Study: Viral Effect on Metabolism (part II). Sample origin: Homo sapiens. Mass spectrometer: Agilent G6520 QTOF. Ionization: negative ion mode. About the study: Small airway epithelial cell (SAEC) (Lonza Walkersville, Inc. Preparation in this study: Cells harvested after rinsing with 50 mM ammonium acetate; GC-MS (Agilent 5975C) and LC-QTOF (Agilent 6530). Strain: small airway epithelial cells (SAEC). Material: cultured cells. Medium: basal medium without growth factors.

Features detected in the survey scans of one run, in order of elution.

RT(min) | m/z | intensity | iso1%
14.72 | 964.205 | 2.3e3 | 45
14.72 | 982.176 | 2.2e3 | 47
14.72 | 181.059 | 1.9e3 | -
14.72 | 216.098 | 1.2e3 | -
14.72 | 1024.144 | 1.2e3 | 49
14.72 | 171.081 | 1.1e3 | -
14.74 | 1002.162 | 3.2e3 | -
14.74 | 368.012 | 2.7e3 | -
14.74 | 153.067 | 2.5e3 | 19
14.74 | 127.052 | 2.1e3 | -
14.74 | 372.021 | 2.0e3 | -
14.74 | 727.026 | 1.1e3 | 37
14.75 | 155.083 | 3.0e3 | -
14.75 | 198.089 | 2.5e3 | -
14.75 | 238.082 | 2.5e3 | -
14.75 | 146.046 | 2.2e3 | -
14.75 | 184.109 | 2.2e3 | -
14.75 | 262.087 | 2.0e3 | -
14.75 | 538.957 | 1.2e3 | -
14.77 | 141.065 | 2.2e3 | -
14.77 | 1040.063 | 2.1e3 | 33
14.77 | 383.984 | 1.6e3 | -
14.77 | 304.055 | 1.4e3 | -
14.77 | 99.057 | 1.2e3 | -
14.77 | 410.048 | 1.2e3 | -
14.79 | 181.061 | 1.9e3 | -
14.79 | 199.074 | 1.6e3 | -
14.79 | 1003.165 | 1.6e3 | -
14.79 | 383.988 | 1.5e3 | -
14.80 | 635.358 | 1.5e3 | -
14.80 | 347.031 | 1.5e3 | -
14.80 | 255.076 | 1.3e3 | -
14.80 | 199.170 | 1.2e3 | -
14.80 | 352.040 | 1.1e3 | -
14.84 | 262.083 | 1.7e3 | -
14.84 | 195.036 | 1.4e3 | -
14.84 | 188.941 | 1.3e3 | -
14.84 | 425.954 | 1.2e3 | -
14.85 | 325.019 | 1.6e3 | -
14.85 | 235.182 | 1.5e3 | -
